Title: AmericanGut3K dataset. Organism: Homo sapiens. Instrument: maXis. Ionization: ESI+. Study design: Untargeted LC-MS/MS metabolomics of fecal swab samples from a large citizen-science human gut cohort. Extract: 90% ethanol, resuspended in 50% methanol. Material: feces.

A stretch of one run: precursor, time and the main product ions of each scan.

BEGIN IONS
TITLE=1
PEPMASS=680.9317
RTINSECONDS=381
85.0978 38
87.0425 104
89.0586 229
121.0642 70
131.0692 43
133.0847 380
144.0771 75
146.0935 28
147.0803 35
165.0903 51
177.1115 175
199.1240 59
209.1166 55
221.1382 107
243.1531 57
247.2037 184
254.1426 29
265.1639 35
291.2304 142
292.2332 41
295.6969 37
407.2042 46
451.2283 32
609.3431 34
661.4125 28
669.9402 188
670.4434 134
670.9402 52
672.4205 90
672.9214 122
673.4225 43
677.4128 34
678.4570 582
678.9572 414
679.3879 36
680.9328 999
END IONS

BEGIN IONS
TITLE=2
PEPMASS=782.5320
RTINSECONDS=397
89.0593 24
133.0843 22
339.2833 14
761.5392 23
778.5756 76
779.5880 36
780.5017 28
782.5332 999
END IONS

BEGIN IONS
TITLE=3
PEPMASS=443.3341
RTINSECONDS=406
111.0725 9
114.1355 9
121.0604 12
122.1054 11
123.0387 9
145.0013 9
151.0771 12
157.0987 10
158.0904 16
159.9657 10
165.0911 206
175.1108 11
175.1470 9
189.1638 11
194.1088 8
197.0780 9
206.1948 9
217.1633 11
219.1701 10
229.2014 17
239.1501 10
275.1905 9
278.0718 10
292.2090 13
293.1759 9
297.8660 11
309.1921 13
313.2218 10
330.3160 11
366.3075 9
376.1420 10
382.8806 9
387.3114 10
427.3329 9
441.3849 80
443.3343 999
END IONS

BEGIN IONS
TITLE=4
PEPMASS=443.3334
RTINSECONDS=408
99.8744 16
123.1134 10
133.0845 12
135.1192 9
136.0793 12
137.0883 9
147.0775 9
147.1228 13
149.0941 8
158.0942 8
163.1099 7
165.0908 109
166.0844 8
179.0829 8
188.0773 11
191.1781 16
245.1322 7
256.9334 8
267.1915 8
272.2116 8
286.1296 9
299.2574 12
315.1803 8
331.3076 12
341.2223 10
346.2563 8
347.3253 10
348.2829 9
395.3353 11
401.1996 9
408.3340 8
409.3179 11
425.3003 9
441.3258 15
441.3666 44
443.3356 999
END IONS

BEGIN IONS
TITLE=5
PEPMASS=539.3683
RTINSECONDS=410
80.0537 102
85.0999 101
89.0592 999
99.1140 151
102.0672 126
117.0903 135
133.0847 918
144.0774 208
177.1138 461
183.2103 190
188.1051 203
203.1077 99
221.1364 347
222.1483 98
232.1314 230
243.1485 142
254.1442 208
271.2646 228
279.2037 123
298.1746 113
325.2699 108
345.2597 136
437.2773 194
439.2484 410
439.7500 102
440.2579 144
527.8762 403
528.3796 138
528.8801 129
530.3568 740
530.8593 453
531.3694 153
536.3970 122
536.8956 169
537.4021 126
539.3696 405
END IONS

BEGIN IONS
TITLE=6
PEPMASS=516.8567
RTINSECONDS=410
85.0999 266
89.0589 993
99.1149 124
102.0674 121
117.0895 143
124.0810 195
133.0849 999
155.0975 145
166.0918 234
177.1117 721
188.1065 250
210.1221 256
221.1373 246
243.1503 121
254.1432 228
265.1689 152
309.1907 132
315.2892 153
320.7543 129
323.2318 153
345.2787 142
405.3010 146
406.2514 249
414.7587 119
415.2519 120
417.2420 152
505.8674 363
506.3677 124
508.3422 496
508.8466 315
509.3409 146
516.8584 305
END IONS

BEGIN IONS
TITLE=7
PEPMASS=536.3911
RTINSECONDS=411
87.0424 267
89.0587 819
107.0688 163
117.0888 199
133.0868 995
141.1619 156
144.0775 228
166.0913 375
177.1097 956
178.1120 180
183.2068 160
188.1019 217
210.1137 223
232.1319 347
254.1437 182
271.2637 442
276.1516 271
295.6895 184
315.2833 156
325.2764 199
342.7698 215
428.2663 368
436.7759 405
437.7712 165
439.2546 420
519.3678 171
519.3941 212
527.8799 999
528.3829 604
528.8672 249
530.3582 704
530.8538 399
533.3378 247
533.3910 565
534.3483 286
534.3938 182
END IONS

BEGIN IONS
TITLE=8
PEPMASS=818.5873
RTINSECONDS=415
85.0994 16
87.0424 30
89.0582 175
99.1157 15
113.1309 17
121.1036 15
131.0702 31
133.0858 251
134.0858 26
141.1620 16
147.1162 20
161.1169 22
171.1189 21
175.1503 16
177.1115 108
199.1514 16
219.1240 23
221.1395 17
223.1524 18
247.2082 15
255.2316 999
256.2361 135
257.2403 22
265.1610 37
271.2608 29
315.2859 36
337.2872 36
359.3122 22
397.2456 18
441.2758 21
485.2951 15
757.4304 23
757.4675 25
801.5687 31
802.5556 20
818.5891 594
END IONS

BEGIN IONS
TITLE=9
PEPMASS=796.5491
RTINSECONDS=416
89.0582 17
255.2316 37
792.5911 86
793.5032 27
793.5996 37
794.5303 20
796.5490 999
END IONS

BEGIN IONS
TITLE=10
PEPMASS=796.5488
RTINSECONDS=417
89.0578 19
90.0624 12
133.0864 18
255.2346 30
291.2310 11
792.5941 73
793.4998 22
793.5914 22
794.5069 15
794.5571 25
796.5513 999
END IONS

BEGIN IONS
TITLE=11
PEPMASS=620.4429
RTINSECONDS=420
255.2338 19
475.9949 15
540.0065 31
617.3825 27
617.4916 22
620.4424 999
END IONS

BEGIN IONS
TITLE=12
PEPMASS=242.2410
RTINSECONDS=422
85.0988 945
162.1969 810
184.0380 918
184.1724 918
187.1352 729
197.0919 567
223.1757 999
END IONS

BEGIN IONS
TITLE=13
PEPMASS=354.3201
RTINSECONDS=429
77.0092 264
83.0883 212
93.0350 155
95.0146 138
95.0841 109
111.1154 207
115.0558 166
117.0728 230
121.0699 144
131.0816 138
133.0999 161
139.9823 121
152.0969 161
167.1794 121
221.1149 155
231.2103 109
233.2167 172
266.1649 270
278.1896 166
294.3033 218
310.2256 161
313.1736 224
313.2613 138
313.2930 500
317.2471 190
317.2696 184
323.3158 144
325.1912 178
331.3025 999
332.3195 230
333.3066 149
335.2613 144
338.3378 155
340.3441 121
349.3051 121
352.3125 178
END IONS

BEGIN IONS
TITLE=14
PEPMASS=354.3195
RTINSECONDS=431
77.0050 496
79.0226 325
90.0581 287
99.0636 263
107.0439 132
117.0733 395
139.1113 225
145.1080 170
147.0798 147
159.1180 217
183.9169 209
195.1501 232
240.2642 132
251.0747 232
313.2871 558
329.2835 232
331.3029 999
332.3055 240
335.2988 194
338.3401 256
349.3121 217
351.8303 178
352.2245 132
354.3182 759
END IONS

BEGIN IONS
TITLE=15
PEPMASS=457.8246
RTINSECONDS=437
83.0820 290
89.0584 999
91.0734 310
97.0916 290
124.0869 549
125.1013 450
127.1121 389
133.0831 509
143.0713 399
151.0798 350
155.0962 530
162.1151 310
165.1640 330
175.0974 350
177.1101 689
185.1518 310
209.1387 350
210.1217 429
225.1855 290
232.1282 300
254.1414 370
285.2634 350
289.2619 310
307.1852 500
340.2166 420
351.2051 759
377.2273 310
382.0843 350
393.3853 420
421.3279 300
439.3554 530
446.8347 579
447.3250 530
448.3112 300
448.3503 439
455.2962 709
END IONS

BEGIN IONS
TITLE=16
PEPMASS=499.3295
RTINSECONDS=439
80.0557 140
81.0674 199
83.0844 137
87.0510 133
89.0202 246
89.0618 195
95.0876 297
133.0850 425
144.0788 176
149.0982 289
149.1316 308
161.1336 172
163.1139 137
167.1409 176
175.1464 164
177.1110 277
177.1631 183
209.1475 148
231.0654 156
257.2316 164
283.1764 386
297.2564 148
335.2243 140
358.2054 180
359.0368 168
381.3019 258
441.3219 137
479.3890 367
480.3958 168
480.8394 160
481.3997 148
482.3713 133
496.3355 246
497.3326 183
497.3572 250
499.3230 999
END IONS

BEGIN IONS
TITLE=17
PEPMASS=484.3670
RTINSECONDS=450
83.0817 94
89.0591 999
130.0891 88
131.0702 94
133.0849 799
144.0775 122
177.1107 421
188.1027 94
189.1646 107
210.1173 260
221.1376 129
232.1277 236
283.2584 352
299.2924 211
309.1929 129
327.1976 86
327.7067 77
329.1855 144
334.1921 105
337.2538 92
340.2187 101
359.2539 77
362.1909 79
362.2241 359
370.7336 101
373.7135 268
377.2148 84
448.3479 80
475.8540 152
476.3591 369
478.3327 191
478.8351 178
481.2525 127
481.3080 842
481.8086 464
482.3182 307
END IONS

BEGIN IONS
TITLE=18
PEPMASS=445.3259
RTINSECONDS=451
80.0556 131
87.0419 277
89.0588 999
95.0884 176
99.1150 134
102.0665 180
109.1033 104
124.0800 147
127.1531 121
130.0808 114
133.0848 953
134.0882 229
149.0927 630
150.1011 170
155.1006 313
165.0948 101
166.0884 160
177.1124 323
178.1150 134
183.1769 114
184.0977 108
188.1034 121
203.1789 117
207.1772 108
255.1483 104
283.2592 352
329.6718 121
353.2138 199
371.2306 140
396.6590 98
399.1956 98
416.2531 114
427.3573 180
434.2966 98
442.3475 127
443.3283 242
END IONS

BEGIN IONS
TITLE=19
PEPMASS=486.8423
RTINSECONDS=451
85.0997 327
86.1041 166
89.0594 898
133.0875 695
137.1364 350
144.0751 309
155.0990 327
166.0934 396
177.1160 612
177.1697 166
199.1212 152
210.1169 318
254.1434 207
283.2647 221
298.1650 170
306.1724 212
327.1983 198
333.1792 216
334.7627 166
362.2246 677
362.7177 221
367.2683 170
370.7359 543
373.2170 999
476.3672 184
478.3356 442
478.8330 778
478.8862 184
END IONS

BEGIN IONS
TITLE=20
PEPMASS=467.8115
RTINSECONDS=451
89.0589 649
124.0833 84
133.0843 451
152.1188 92
166.0954 141
175.1013 122
177.1156 380
180.0873 80
188.1031 82
189.1665 101
199.1304 231
210.1184 164
213.0901 113
221.1550 103
232.1301 191
240.1595 84
254.1418 199
265.1689 113
283.2364 109
283.2659 164
285.1794 82
303.1368 88
351.1941 143
351.7029 113
377.2143 139
429.3650 113
431.3507 82
442.2790 115
449.3673 94
456.3215 189
457.3210 109
467.8131 999
END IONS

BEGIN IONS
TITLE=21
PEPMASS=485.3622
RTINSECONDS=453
95.0887 321
132.0351 456
133.0840 999
161.1233 284
165.1322 419
173.1120 345
177.1090 284
178.1107 407
199.1761 456
203.0643 357
221.1367 333
255.2336 666
264.1825 284
282.2301 543
283.1902 321
289.6899 333
334.7658 444
362.2267 592
367.3599 567
373.2259 395
411.3273 345
419.2295 333
427.3345 543
429.0988 481
430.3472 271
445.4017 432
467.8312 395
475.8461 308
476.3463 555
478.3238 579
482.3971 518
482.8069 370
483.2244 259
483.3755 493
483.4238 604
END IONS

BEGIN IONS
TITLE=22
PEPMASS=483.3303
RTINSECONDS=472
80.0528 34
85.0995 27
87.0404 30
95.0812 27
129.0514 28
141.1252 23
155.1750 33
161.1306 47
184.1674 28
186.1849 24
188.1039 33
193.1159 24
198.2287 31
201.0891 34
213.0632 26
225.2602 41
232.0458 42
239.1477 26
243.1545 37
260.1666 25
273.2333 24
303.2173 36
333.1964 33
381.3291 31
426.3223 29
445.3316 44
463.3347 42
463.4019 47
464.4033 51
465.3788 27
473.8544 29
478.1130 29
480.3853 40
481.2853 108
481.3475 390
483.3316 999
END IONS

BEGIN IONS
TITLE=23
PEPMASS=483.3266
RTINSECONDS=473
95.0864 60
144.0794 68
152.1450 58
162.0127 76
179.1342 55
191.1462 49
191.1719 55
192.1803 51
213.2265 58
225.0403 58
227.1237 45
239.1453 53
245.1180 55
252.1130 51
271.0916 53
272.1945 111
272.2606 53
277.1510 55
289.2824 62
313.2697 51
330.2095 70
341.3053 88
344.3074 64
359.2951 58
439.3176 58
444.3491 45
448.3641 58
463.3326 49
464.3995 136
465.3564 53
469.3181 49
480.2386 62
481.2285 45
481.3438 670
481.5339 55
483.3303 999
END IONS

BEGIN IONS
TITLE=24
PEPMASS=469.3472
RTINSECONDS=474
88.9984 28
93.0706 21
96.0884 25
98.9837 22
130.0674 29
135.1097 27
145.1011 23
159.0954 37
173.1303 24
177.1655 23
185.1222 38
188.0400 29
189.0698 28
195.1140 25
197.0455 24
199.1821 35
205.0969 24
218.9802 21
243.1909 22
306.2520 23
310.1983 24
319.2663 30
355.2210 26
361.7458 35
369.2892 22
423.3382 27
431.3298 40
435.3587 29
441.3325 23
449.3610 40
451.3650 24
466.3252 45
466.3943 38
466.8358 28
467.3199 48
469.3487 999
END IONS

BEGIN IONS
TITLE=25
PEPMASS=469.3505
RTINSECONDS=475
85.1014 26
89.0566 34
125.1342 27
127.0747 21
135.0852 29
151.1531 35
181.1533 30
199.1266 29
205.1581 28
225.0884 33
283.1709 29
289.2496 19
289.2921 34
291.2201 28
303.1410 19
349.2518 26
349.3056 31
392.9992 34
407.3043 40
421.3654 23
422.3787 24
430.3044 32
431.3110 35
434.3799 31
449.3914 65
450.3700 29
453.3471 23
459.6814 24
463.2397 27
466.3154 88
466.4706 25
467.2436 32
467.3056 21
467.3786 47
467.8384 19
469.3510 999
END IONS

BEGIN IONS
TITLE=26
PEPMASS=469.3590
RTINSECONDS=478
81.0687 999
85.0979 271
87.0458 262
103.0750 262
109.1048 320
127.0718 320
134.0914 213
145.9742 252
151.0682 242
165.0108 320
177.1140 349
183.1833 271
184.1790 339
205.0918 233
206.0432 291
216.0211 252
222.1903 213
239.1465 291
281.2642 436
289.2894 359
291.2340 213
331.2840 223
347.2235 349
354.1370 417
365.1101 271
406.3022 252
422.3369 242
431.3907 223
449.3543 223
450.3893 746
466.3165 650
467.1844 310
467.2520 427
467.3187 485
467.5280 320
467.7199 233
END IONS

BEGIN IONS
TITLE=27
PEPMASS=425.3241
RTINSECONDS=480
95.0838 36
131.0523 24
136.1178 47
137.1150 47
165.0841 23
169.1151 46
171.1218 30
175.1508 47
177.1505 56
189.0918 39
191.1053 35
196.1247 28
198.1061 24
200.1985 38
261.2315 46
279.2226 55
285.2151 31
290.2532 38
309.2539 28
323.3032 31
343.2295 35
366.3051 32
389.3362 28
405.3352 34
407.3887 21
408.4208 24
409.3011 32
409.3469 110
410.3756 48
423.3465 40
425.3235 999
END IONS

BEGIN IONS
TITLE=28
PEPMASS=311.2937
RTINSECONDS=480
95.0842 90
133.0661 81
214.8723 72
229.1293 54
252.0550 57
292.8904 54
309.3353 84
311.2968 999
END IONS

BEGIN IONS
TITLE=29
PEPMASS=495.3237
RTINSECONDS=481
83.0866 10
85.1017 21
87.0428 28
89.0589 78
95.0884 18
109.1012 13
124.0813 14
131.0700 16
133.0852 112
134.0919 13
177.1122 66
178.1161 16
221.1384 44
232.1285 15
267.2702 31
283.2627 16
298.2916 13
301.2121 12
311.2278 10
311.2947 470
312.2962 111
313.3030 11
373.3110 15
399.2421 10
415.2569 12
435.2909 13
441.3876 13
484.3460 11
485.3310 12
492.8132 11
492.8388 13
493.3043 12
493.3451 15
493.3986 15
495.3232 999
END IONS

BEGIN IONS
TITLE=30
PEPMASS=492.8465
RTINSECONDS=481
85.1000 39
87.0410 68
89.0591 111
90.0587 30
100.1197 24
133.0845 178
134.0844 25
155.0999 25
166.0898 39
173.0905 41
177.1133 53
178.1155 22
188.1075 22
199.1302 25
200.1297 23
210.1206 29
228.1478 33
260.1754 26
267.2683 33
268.2706 24
287.1487 22
297.2816 103
311.2556 30
311.2946 999
312.2975 124
313.3153 23
317.2236 22
333.1922 24
343.3183 27
344.3359 22
362.2354 22
371.3600 22
412.3267 30
484.3294 53
491.3301 36
END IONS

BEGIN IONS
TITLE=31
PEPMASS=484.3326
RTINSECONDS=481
85.0997 44
89.0593 57
95.0832 52
97.0997 45
99.1140 32
133.0854 179
145.1031 41
166.0907 74
177.1163 118
177.1634 38
200.2000 32
210.1152 47
221.1358 47
222.1413 31
231.1183 32
239.1454 48
250.1649 30
272.1869 31
287.0401 45
311.2937 999
312.2950 234
313.2979 60
319.7286 35
351.6826 34
401.4060 38
437.2326 39
464.3988 110
465.3788 38
467.2984 37
481.2677 53
481.3184 48
481.3520 67
482.4198 31
END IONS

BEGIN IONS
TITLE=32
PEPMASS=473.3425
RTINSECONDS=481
80.0389 35
81.0709 37
83.0847 24
85.1004 25
86.8814 33
87.0436 26
89.0586 160
95.0857 35
97.0998 61
107.0691 39
117.0937 40
123.1184 55
124.1191 36
125.1318 26
127.1461 29
133.0853 170
151.1445 23
163.1476 26
177.1110 157
221.1414 50
232.0822 34
267.2632 23
289.1494 25
290.2994 33
291.2260 29
309.2690 22
311.2936 999
312.2916 153
313.2958 22
363.1804 37
371.2206 25
423.0504 23
470.3543 156
470.8183 40
471.3232 89
471.3644 110
END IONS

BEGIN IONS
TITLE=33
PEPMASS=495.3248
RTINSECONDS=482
85.1005 17
89.0565 62
98.9852 23
133.0854 116
149.1013 11
157.0845 10
157.1078 14
164.1045 15
177.1111 36
178.0967 10
188.1031 15
199.1223 14
210.1176 17
250.1821 17
259.1252 10
263.2387 10
267.2655 64
283.1666 12
301.2175 12
311.2964 379
312.2995 112
313.3023 14
317.3251 18
334.1879 11
366.7823 10
391.3632 13
397.0093 11
475.3893 13
477.3797 13
477.4147 12
484.8271 17
493.3394 37
495.3233 999
END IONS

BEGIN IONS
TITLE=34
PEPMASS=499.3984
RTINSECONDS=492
88.0620 27
98.9851 28
101.0936 36
128.0594 23
133.0863 21
177.1097 18
177.1425 27
187.0377 19
189.1671 32
199.1359 22
217.0846 31
219.0202 30
221.1355 37
251.1441 22
260.8975 17
270.9602 25
304.8767 42
311.0860 17
311.2945 104
312.2060 26
329.2652 31
397.3102 31
399.2220 21
400.6708 47
407.3356 30
424.2798 27
439.3400 50
475.5546 16
479.3783 25
495.4937 16
496.3085 52
497.2259 31
497.3435 999
497.5939 30
499.3978 923
END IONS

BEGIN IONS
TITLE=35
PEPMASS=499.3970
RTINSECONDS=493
85.1011 23
95.0854 24
97.0966 18
121.1004 21
133.0793 18
152.0331 21
159.1243 19
161.2090 22
167.1799 19
168.0786 27
171.1958 18
179.1811 19
203.1327 18
229.2115 28
255.2370 18
261.2501 20
274.3275 24
279.6990 20
282.2870 24
307.2254 25
309.2357 23
311.2940 59
318.3230 24
319.3040 20
389.3185 22
418.3757 20
470.3580 28
479.3957 21
482.3050 19
493.9454 18
496.3856 20
497.1864 24
497.2428 23
497.2893 27
497.3460 596
499.3989 999
END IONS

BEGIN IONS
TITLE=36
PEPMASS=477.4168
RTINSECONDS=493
89.0591 396
98.9832 252
131.1141 147
135.0782 89
147.1005 68
156.0924 109
167.1036 75
169.1143 102
182.8221 58
192.0687 119
193.0928 109
197.2209 116
244.1385 82
267.1722 106
267.2774 78
283.2584 99
285.2818 153
307.1105 68
311.2345 102
311.2960 999
312.2966 361
335.2763 72
341.2458 61
343.3198 300
398.3452 55
439.4138 85
440.3492 65
441.3423 58
459.2157 58
460.2874 58
461.3810 75
462.3896 61
473.2772 95
475.2052 109
475.3835 65
END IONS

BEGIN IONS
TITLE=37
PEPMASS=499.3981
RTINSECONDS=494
83.0401 37
89.0571 37
98.9839 35
109.0981 37
121.0128 23
123.1196 71
126.1082 37
131.0862 31
133.0877 31
179.1744 36
187.1137 23
191.1747 30
197.1113 27
199.1740 34
233.1161 29
257.2668 40
261.2093 26
283.1479 25
303.1125 31
311.2912 46
345.3229 33
352.0226 45
381.2664 24
423.3459 25
425.3032 35
433.3714 27
437.2842 29
439.3388 36
467.3957 29
494.3962 36
496.3400 24
496.6982 27
497.0742 49
497.2731 69
497.3498 514
499.3958 999
END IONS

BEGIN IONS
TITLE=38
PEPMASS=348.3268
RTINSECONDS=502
83.0864 72
84.0796 66
128.0678 41
152.1015 68
214.9365 45
238.8921 49
271.0266 45
291.2111 37
293.2705 62
328.0835 33
329.3165 43
346.2531 33
348.3223 999
END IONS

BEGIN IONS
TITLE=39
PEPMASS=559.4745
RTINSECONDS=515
81.0672 25
87.0406 13
89.0565 14
95.0853 18
117.0911 19
119.0846 21
121.0990 16
135.1196 19
137.1296 24
151.1533 13
163.1458 15
173.1317 12
177.1109 11
209.1551 14
221.1603 20
229.1962 15
232.1916 11
261.1764 11
277.2172 19
279.2325 20
293.2482 16
307.2621 15
333.2736 11
373.3198 12
447.3455 13
449.3496 14
477.4012 12
539.4438 13
541.4628 18
542.4581 12
543.4681 17
544.4749 11
556.3903 100
557.2332 12
557.4395 999
559.4694 311
END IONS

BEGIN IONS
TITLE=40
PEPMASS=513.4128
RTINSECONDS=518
83.0852 12
85.1006 11
95.0815 26
117.0892 10
142.0225 38
151.0758 11
157.1233 10
175.1330 16
186.0948 12
189.1632 13
205.1876 13
207.1879 14
213.2283 18
224.2403 10
235.1757 14
246.2088 16
259.2488 16
262.2494 13
273.1161 17
279.2344 13
281.1263 11
292.0825 11
311.1623 13
311.2498 11
370.3454 16
399.1679 13
465.3813 14
469.3089 12
473.2525 12
479.4549 10
493.4406 10
510.3499 14
510.4099 17
510.4452 12
511.3625 256
513.4138 999
END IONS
